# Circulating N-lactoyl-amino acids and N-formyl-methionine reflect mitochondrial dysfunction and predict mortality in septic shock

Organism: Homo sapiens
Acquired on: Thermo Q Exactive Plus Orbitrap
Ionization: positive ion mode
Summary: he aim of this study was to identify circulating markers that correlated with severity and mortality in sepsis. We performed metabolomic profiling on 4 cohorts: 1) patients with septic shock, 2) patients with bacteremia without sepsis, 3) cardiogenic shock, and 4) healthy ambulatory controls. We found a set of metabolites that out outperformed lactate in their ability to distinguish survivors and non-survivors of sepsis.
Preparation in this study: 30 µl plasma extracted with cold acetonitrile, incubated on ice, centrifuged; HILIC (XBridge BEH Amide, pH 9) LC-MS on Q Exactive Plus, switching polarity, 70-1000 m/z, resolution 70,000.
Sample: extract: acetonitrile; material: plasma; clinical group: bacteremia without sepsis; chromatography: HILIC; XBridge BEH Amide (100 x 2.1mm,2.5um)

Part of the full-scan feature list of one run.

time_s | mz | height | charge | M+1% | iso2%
379 | 176.103 | 7.6e5 | - | - | -
379 | 155.043 | 6.0e5 | - | - | -
379 | 353.023 | 3.7e5 | - | - | -
379 | 239.064 | 3.6e5 | - | - | -
379 | 375.005 | 3.5e5 | - | - | -
379 | 165.051 | 2.7e5 | - | - | -
379 | 285.069 | 2.4e5 | - | - | -
379 | 109.060 | 2.3e5 | - | - | -
379 | 260.074 | 1.9e5 | - | - | -
379 | 741.037 | 1.6e5 | - | - | -
379 | 227.064 | 1.6e5 | - | - | -
379 | 78.765 | 1.5e5 | - | - | -
379 | 331.111 | 1.4e5 | - | - | -
379 | 209.073 | 1.3e5 | - | - | -
379 | 268.101 | 1.3e5 | - | - | -
379 | 229.050 | 1.1e5 | - | - | -
379 | 367.991 | 1.0e5 | - | - | -
379 | 247.004 | 7.0e4 | - | - | -
379 | 96.068 | 6.6e4 | - | - | -
380 | 159.077 | 5.5e5 | - | - | -
380 | 159.113 | 2.6e5 | - | - | -
380 | 262.081 | 2.5e5 | - | - | -
380 | 185.032 | 2.1e5 | - | - | -
380 | 346.009 | 2.0e5 | - | - | -
380 | 261.077 | 1.0e5 | - | - | -
380 | 259.061 | 9.4e4 | - | - | -
380 | 132.102 | 9.2e4 | - | - | -
380 | 217.155 | 6.6e4 | - | - | -
382 | 376.142 | 1.1e6 | - | - | -
382 | 392.116 | 2.3e5 | - | - | -
382 | 144.985 | 2.2e5 | - | - | -
382 | 263.088 | 1.1e5 | - | - | -
382 | 324.149 | 9.2e4 | - | - | -
382 | 249.119 | 9.0e4 | - | - | -
382 | 375.139 | 7.6e4 | - | - | -
382 | 187.144 | 5.4e4 | - | - | -
383 | 194.033 | 2.4e5 | - | - | -
383 | 157.074 | 2.2e5 | - | - | -
383 | 95.060 | 1.8e5 | - | - | -
383 | 81.045 | 9.8e4 | - | - | -
383 | 82.052 | 8.2e4 | - | - | -
383 | 258.110 | 8.1e4 | - | - | -
383 | 386.124 | 8.0e4 | - | - | -
383 | 93.045 | 7.8e4 | - | - | -
383 | 126.103 | 7.2e4 | - | - | -
383 | 109.076 | 6.9e4 | - | - | -
383 | 280.092 | 6.4e4 | - | - | -
383 | 501.199 | 5.1e4 | - | - | -
383 | 264.090 | 4.9e4 | - | - | -
383 | 116.107 | 4.4e4 | - | - | -
383 | 327.008 | 3.8e4 | - | - | -
383 | 350.021 | 3.7e4 | - | - | -
384 | 171.169 | 1.1e6 | 1 | 7 | -
384 | 274.910 | 8.0e5 | - | - | -
384 | 162.113 | 7.0e5 | 1 | 8 | -
384 | 263.124 | 4.3e5 | 1 | 14 | -
384 | 318.900 | 3.3e5 | - | - | -
384 | 340.882 | 3.0e5 | - | - | -
384 | 124.087 | 3.0e5 | - | - | -
384 | 296.918 | 2.9e5 | - | - | -
384 | 359.124 | 2.1e5 | - | - | -
384 | 446.846 | 1.2e5 | - | - | -
384 | 430.162 | 1.2e5 | - | - | -
384 | 170.086 | 6.3e4 | - | - | -
384 | 486.839 | 5.8e4 | - | - | -
384 | 462.878 | 5.7e4 | - | - | -
384 | 570.847 | 5.6e4 | - | - | -
384 | 129.139 | 5.5e4 | - | - | -
384 | 526.883 | 4.7e4 | - | - | -
384 | 654.829 | 4.6e4 | - | - | -
384 | 438.916 | 4.5e4 | - | - | -
384 | 246.080 | 4.4e4 | - | - | -
384 | 632.847 | 4.1e4 | - | - | -
384 | 508.847 | 3.7e4 | - | - | -
385 | 257.074 | 6.4e5 | 1 | 7 | -
385 | 279.056 | 2.6e5 | - | - | -
385 | 301.038 | 1.4e5 | - | - | -
385 | 153.159 | 9.7e4 | - | - | -
385 | 323.020 | 7.5e4 | - | - | -
385 | 329.031 | 5.9e4 | - | - | -
385 | 279.159 | 4.3e4 | - | - | -
385 | 309.986 | 3.9e4 | - | - | -
386 | 257.062 | 1.9e5 | - | - | -
386 | 279.044 | 7.3e4 | - | - | -
386 | 285.120 | 6.1e4 | - | - | -
388 | 371.187 | 2.3e5 | - | - | -
388 | 337.153 | 2.0e5 | - | - | -
388 | 399.128 | 1.4e5 | - | - | -
388 | 191.066 | 1.3e5 | - | - | -
388 | 395.117 | 1.0e5 | - | - | -
388 | 288.004 | 8.1e4 | - | - | -
388 | 349.110 | 8.0e4 | - | - | -
388 | 184.920 | 7.1e4 | - | - | -
388 | 122.071 | 6.4e4 | - | - | -
388 | 291.012 | 5.7e4 | - | - | -
388 | 89.042 | 5.3e4 | - | - | -
388 | 151.070 | 5.0e4 | - | - | -
388 | 374.195 | 3.9e4 | - | - | -
389 | 144.102 | 1.7e5 | - | - | -
389 | 134.118 | 6.8e4 | - | - | -
389 | 375.098 | 6.2e4 | - | - | -
389 | 290.884 | 5.1e4 | - | - | -
389 | 130.159 | 4.9e4 | - | - | -
390 | 122.081 | 7.3e5 | - | - | -
390 | 346.020 | 5.1e5 | - | - | -
390 | 365.203 | 3.5e5 | - | - | -
390 | 368.002 | 1.4e5 | - | - | -
390 | 371.223 | 1.4e5 | - | - | -
390 | 145.097 | 1.2e5 | - | - | -
390 | 342.017 | 9.2e4 | - | - | -
390 | 389.984 | 5.5e4 | - | - | -
391 | 320.035 | 3.1e5 | - | - | -
391 | 298.101 | 2.3e5 | - | - | -
391 | 100.076 | 8.7e4 | - | - | -
391 | 281.048 | 4.5e4 | - | - | -
391 | 156.086 | 4.3e4 | - | - | -
393 | 84.044 | 1.1e6 | 1 | 5 | -
393 | 160.060 | 9.7e5 | - | - | -
393 | 382.837 | 8.1e5 | - | - | -
393 | 116.071 | 7.9e5 | 1 | 6 | -
393 | 284.870 | 6.9e5 | - | - | -
393 | 132.066 | 5.5e5 | - | - | -
393 | 555.053 | 5.5e5 | 1 | 23 | -
393 | 191.103 | 4.7e5 | 1 | 8 | -
393 | 137.983 | 4.6e5 | - | - | -
393 | 189.087 | 4.5e5 | - | - | -
393 | 183.965 | 4.3e5 | - | - | -
393 | 364.171 | 4.1e5 | - | - | -
393 | 148.061 | 4.0e5 | - | - | -
393 | 205.118 | 3.7e5 | - | - | -
393 | 404.819 | 3.5e5 | - | - | -
393 | 246.924 | 3.3e5 | - | - | -
393 | 309.129 | 2.7e5 | 1 | 18 | 13
393 | 132.077 | 2.6e5 | - | - | -
393 | 435.017 | 2.6e5 | - | - | -
393 | 194.118 | 2.5e5 | - | - | -
393 | 205.082 | 2.5e5 | - | - | -
393 | 118.123 | 2.4e5 | - | - | -
393 | 93.065 | 2.2e5 | - | - | -
393 | 217.082 | 2.1e5 | - | - | -
393 | 133.061 | 2.0e5 | - | - | -
393 | 125.071 | 2.0e5 | - | - | -
393 | 524.769 | 1.9e5 | - | - | -
393 | 264.884 | 1.9e5 | - | - | -
393 | 238.092 | 1.9e5 | - | - | -
393 | 144.934 | 1.9e5 | - | - | -
393 | 240.906 | 1.9e5 | - | - | -
393 | 106.050 | 1.8e5 | - | - | -
393 | 99.055 | 1.8e5 | - | - | -
393 | 456.998 | 1.7e5 | - | - | -
393 | 172.072 | 1.6e5 | - | - | -
393 | 180.894 | 1.6e5 | - | - | -
393 | 120.066 | 1.5e5 | - | - | -
393 | 90.055 | 1.5e5 | - | - | -
393 | 108.056 | 1.4e5 | - | - | -
393 | 231.098 | 1.4e5 | - | - | -
393 | 337.142 | 1.3e5 | - | - | -
393 | 171.076 | 1.3e5 | - | - | -
393 | 158.913 | 1.3e5 | - | - | -
393 | 448.783 | 1.2e5 | - | - | -
393 | 413.035 | 1.2e5 | - | - | -
393 | 166.916 | 1.2e5 | - | - | -
393 | 286.104 | 1.1e5 | - | - | -
393 | 135.096 | 1.1e5 | - | - | -
393 | 260.074 | 9.9e4 | - | - | -
393 | 128.071 | 9.2e4 | - | - | -
393 | 214.032 | 9.0e4 | - | - | -
393 | 348.070 | 8.4e4 | - | - | -
393 | 113.071 | 8.0e4 | - | - | -
393 | 478.980 | 7.7e4 | - | - | -
393 | 497.095 | 6.9e4 | - | - | -
393 | 126.055 | 6.8e4 | - | - | -
393 | 136.062 | 6.5e4 | - | - | -
393 | 148.074 | 6.5e4 | - | - | -
393 | 87.055 | 6.5e4 | - | - | -
393 | 123.055 | 6.4e4 | - | - | -
393 | 117.066 | 6.1e4 | - | - | -
393 | 214.090 | 6.0e4 | - | - | -
393 | 144.066 | 5.8e4 | - | - | -
393 | 332.145 | 5.7e4 | - | - | -
393 | 194.103 | 5.7e4 | - | - | -
393 | 243.134 | 5.6e4 | - | - | -
393 | 314.147 | 5.5e4 | - | - | -
393 | 192.050 | 5.3e4 | - | - | -
393 | 176.067 | 5.1e4 | - | - | -
393 | 78.046 | 4.9e4 | - | - | -
393 | 128.107 | 4.7e4 | - | - | -
393 | 250.988 | 4.5e4 | - | - | -
393 | 154.061 | 4.4e4 | - | - | -
393 | 141.066 | 3.8e4 | - | - | -
393 | 142.061 | 3.8e4 | - | - | -
394 | 306.852 | 4.1e5 | - | - | -
394 | 75.055 | 3.9e5 | - | - | -
394 | 157.061 | 3.0e5 | - | - | -
394 | 144.982 | 2.5e5 | - | - | -
394 | 426.801 | 2.0e5 | - | - | -
394 | 100.112 | 1.9e5 | - | - | -
394 | 111.055 | 1.7e5 | - | - | -
394 | 375.187 | 1.4e5 | - | - | -
394 | 363.224 | 1.3e5 | - | - | -
394 | 91.054 | 1.1e5 | - | - | -
394 | 99.067 | 8.6e4 | - | - | -
394 | 182.116 | 8.1e4 | - | - | -
394 | 97.040 | 8.0e4 | - | - | -
394 | 115.050 | 6.8e4 | - | - | -
394 | 300.844 | 6.4e4 | - | - | -
394 | 100.039 | 6.3e4 | - | - | -
394 | 89.035 | 6.2e4 | - | - | -
394 | 112.051 | 6.2e4 | - | - | -
394 | 230.116 | 5.8e4 | - | - | -
394 | 101.035 | 5.8e4 | - | - | -
394 | 286.866 | 5.0e4 | - | - | -
394 | 89.071 | 4.9e4 | - | - | -
394 | 261.108 | 4.9e4 | - | - | -
394 | 500.962 | 4.8e4 | - | - | -
394 | 322.826 | 4.7e4 | - | - | -
394 | 126.066 | 4.6e4 | - | - | -
394 | 96.044 | 4.5e4 | - | - | -
394 | 146.081 | 4.2e4 | - | - | -
395 | 143.118 | 8.3e5 | 1 | 8 | -
395 | 122.081 | 7.9e5 | - | - | -
395 | 204.913 | 4.5e5 | - | - | -
395 | 188.176 | 2.3e5 | - | - | -
395 | 270.885 | 2.0e5 | - | - | -
395 | 286.916 | 1.7e5 | - | - | -
395 | 310.877 | 1.5e5 | - | - | -
395 | 346.844 | 1.2e5 | - | - | -
395 | 388.855 | 1.0e5 | - | - | -
395 | 412.816 | 9.4e4 | - | - | -
395 | 328.927 | 7.2e4 | - | - | -
395 | 310.113 | 5.3e4 | - | - | -
395 | 220.887 | 5.1e4 | - | - | -
395 | 428.847 | 4.3e4 | - | - | -
395 | 522.944 | 4.3e4 | - | - | -
395 | 247.129 | 3.9e4 | - | - | -
396 | 178.059 | 8.7e5 | - | - | -
396 | 180.088 | 3.9e5 | - | - | -
396 | 234.918 | 3.8e5 | - | - | -
396 | 352.888 | 8.7e4 | - | - | -
396 | 376.849 | 7.0e4 | - | - | -
396 | 368.919 | 5.3e4 | - | - | -
396 | 392.880 | 4.0e4 | - | - | -
398 | 162.076 | 2.0e5 | - | - | -
398 | 204.111 | 1.5e5 | - | - | -
399 | 249.108 | 9.1e5 | - | - | -
399 | 317.056 | 3.6e5 | - | - | -
399 | 98.071 | 9.0e4 | - | - | -
400 | 143.082 | 9.8e5 | - | - | -
400 | 75.947 | 8.3e5 | - | - | -
400 | 292.933 | 6.5e5 | - | - | -
400 | 101.071 | 3.2e5 | - | - | -
400 | 175.071 | 2.0e5 | - | - | -
400 | 127.050 | 1.9e5 | - | - | -
400 | 203.103 | 1.6e5 | - | - | -
401 | 88.039 | 6.7e5 | - | - | -
401 | 78.768 | 4.5e5 | - | - | -
401 | 292.761 | 4.3e5 | - | - | -
401 | 638.100 | 3.3e5 | - | - | -
401 | 85.076 | 1.7e5 | - | - | -
401 | 70.065 | 1.6e5 | - | - | -
402 | 175.031 | 1.1e6 | - | - | -
402 | 371.075 | 1.1e6 | - | - | -
402 | 627.129 | 8.6e5 | - | - | -
402 | 146.044 | 5.7e5 | - | - | -
402 | 82.759 | 5.0e5 | - | - | -
402 | 73.524 | 3.3e5 | - | - | -
402 | 205.082 | 3.3e5 | - | - | -
402 | 73.399 | 3.1e5 | - | - | -
402 | 101.047 | 2.8e5 | - | - | -
402 | 295.851 | 2.5e5 | - | - | -
402 | 176.055 | 2.4e5 | - | - | -
402 | 75.946 | 2.4e5 | - | - | -
402 | 134.045 | 2.4e5 | - | - | -
402 | 74.060 | 2.3e5 | - | - | -
402 | 145.097 | 1.7e5 | - | - | -
402 | 168.096 | 1.1e5 | - | - | -
402 | 72.081 | 1.0e5 | - | - | -
403 | 287.055 | 1.2e6 | - | - | -
403 | 349.055 | 9.5e5 | - | - | -
403 | 507.055 | 7.5e5 | - | - | -
403 | 339.035 | 5.8e5 | - | - | -
403 | 328.081 | 4.7e5 | - | - | -
403 | 390.082 | 4.6e5 | - | - | -
403 | 83.060 | 3.6e5 | - | - | -
403 | 376.064 | 3.6e5 | - | - | -
403 | 125.986 | 3.4e5 | - | - | -
403 | 86.058 | 2.1e5 | - | - | -
403 | 140.002 | 2.1e5 | - | - | -
403 | 217.082 | 2.0e5 | - | - | -
403 | 99.092 | 1.3e5 | - | - | -
405 | 307.114 | 5.9e5 | - | - | -
405 | 429.012 | 3.5e5 | - | - | -
406 | 315.055 | 6.8e5 | - | - | -
406 | 683.064 | 5.5e5 | - | - | -
406 | 315.110 | 3.5e5 | - | - | -
406 | 350.119 | 2.1e5 | - | - | -
406 | 120.011 | 9.8e4 | - | - | -
407 | 315.105 | 5.6e5 | - | - | -
407 | 315.050 | 3.5e5 | - | - | -
407 | 314.891 | 2.7e5 | - | - | -
407 | 372.101 | 2.6e5 | - | - | -
407 | 315.143 | 2.2e5 | - | - | -
407 | 120.066 | 1.6e5 | - | - | -
407 | 158.092 | 1.2e5 | - | - | -
407 | 109.060 | 9.6e4 | - | - | -
408 | 171.169 | 4.4e5 | - | - | -
408 | 393.057 | 4.2e5 | - | - | -
408 | 629.153 | 3.0e5 | - | - | -
408 | 314.895 | 2.6e5 | - | - | -
408 | 133.061 | 9.3e4 | - | - | -
408 | 166.086 | 8.6e4 | - | - | -
408 | 192.050 | 5.9e4 | - | - | -
408 | 194.103 | 5.4e4 | - | - | -
408 | 153.158 | 4.9e4 | - | - | -
408 | 92.037 | 4.4e4 | - | - | -
409 | 315.095 | 9.1e5 | - | - | -
409 | 332.057 | 6.7e5 | - | - | -
409 | 128.953 | 4.0e5 | - | - | -
409 | 667.100 | 3.2e5 | 1 | 28 | -
409 | 315.121 | 1.5e5 | 3 | 43 | -
409 | 309.093 | 1.4e5 | - | - | -
409 | 959.188 | 1.1e5 | - | - | -
409 | 981.170 | 6.5e4 | - | - | -
409 | 641.108 | 5.7e4 | - | - | -
410 | 375.009 | 5.9e5 | - | - | -
410 | 689.082 | 1.4e5 | - | - | -
410 | 556.056 | 1.2e5 | - | - | -
410 | 651.134 | 1.1e5 | - | - | -
410 | 705.047 | 1.1e5 | - | - | -
410 | 409.104 | 1.0e5 | - | - | -
410 | 172.097 | 8.8e4 | - | - | -
410 | 329.005 | 5.9e4 | - | - | -
410 | 250.111 | 5.9e4 | - | - | -
410 | 733.045 | 4.1e4 | - | - | -
410 | 225.085 | 3.8e4 | - | - | -
412 | 323.181 | 8.0e5 | 1 | 17 | -
412 | 451.203 | 4.1e5 | 1 | 19 | -
412 | 329.201 | 3.6e5 | - | - | -
412 | 407.214 | 3.6e5 | - | - | -
412 | 351.013 | 3.6e5 | - | - | -
412 | 403.084 | 2.7e5 | - | - | -
412 | 338.065 | 1.4e5 | - | - | -
412 | 204.111 | 9.9e4 | - | - | -
412 | 226.106 | 8.5e4 | - | - | -
412 | 364.142 | 7.4e4 | - | - | -
412 | 188.092 | 7.0e4 | - | - | -
412 | 312.156 | 5.8e4 | - | - | -
412 | 275.094 | 4.3e4 | - | - | -
413 | 282.058 | 7.7e5 | 1 | 11 | 8
413 | 473.149 | 4.3e5 | 1 | 19 | -
413 | 80.050 | 3.6e5 | - | - | -
413 | 74.097 | 3.0e5 | - | - | -
413 | 451.167 | 2.2e5 | - | - | -
413 | 145.061 | 8.2e4 | - | - | -
413 | 375.188 | 5.1e4 | - | - | -
414 | 351.213 | 2.5e5 | - | - | -
414 | 394.146 | 1.7e5 | - | - | -
414 | 416.127 | 1.6e5 | - | - | -
414 | 198.037 | 1.3e5 | - | - | -
414 | 90.055 | 1.2e5 | - | - | -
414 | 182.081 | 7.5e4 | - | - | -
414 | 357.233 | 7.1e4 | - | - | -
414 | 698.029 | 5.9e4 | - | - | -
414 | 310.132 | 4.4e4 | - | - | -
414 | 263.088 | 4.2e4 | - | - | -
414 | 425.066 | 3.8e4 | - | - | -
415 | 349.017 | 8.6e5 | - | - | -
415 | 347.018 | 6.5e5 | 1 | 11 | -
415 | 114.091 | 5.3e5 | - | - | -
415 | 177.087 | 5.0e5 | 1 | 7 | -
415 | 555.053 | 5.0e5 | - | - | -
415 | 346.020 | 4.4e5 | - | - | -
415 | 419.177 | 3.1e5 | 1 | 16 | -
415 | 118.123 | 3.1e5 | - | - | -
415 | 342.189 | 2.9e5 | - | - | -
415 | 171.096 | 2.4e5 | - | - | -
415 | 257.074 | 2.3e5 | - | - | -
415 | 148.061 | 1.9e5 | - | - | -
415 | 396.990 | 1.8e5 | - | - | -
415 | 344.014 | 1.2e5 | - | - | -
415 | 450.158 | 1.1e5 | - | - | -
415 | 171.076 | 9.6e4 | - | - | -
415 | 390.982 | 8.2e4 | - | - | -
415 | 227.064 | 7.7e4 | - | - | -
415 | 318.129 | 7.4e4 | - | - | -
415 | 457.011 | 7.4e4 | - | - | -
415 | 276.196 | 7.3e4 | - | - | -
415 | 302.020 | 7.2e4 | - | - | -
415 | 711.063 | 6.3e4 | - | - | -
415 | 727.029 | 6.2e4 | - | - | -
415 | 435.029 | 5.8e4 | - | - | -
415 | 673.117 | 5.3e4 | - | - | -
415 | 217.130 | 5.1e4 | - | - | -
415 | 315.149 | 5.1e4 | - | - | -
415 | 350.015 | 4.9e4 | - | - | -
415 | 372.994 | 4.8e4 | - | - | -
415 | 441.145 | 4.4e4 | - | - | -
415 | 363.036 | 4.3e4 | - | - | -
415 | 120.081 | 3.9e4 | - | - | -
415 | 360.128 | 3.7e4 | - | - | -
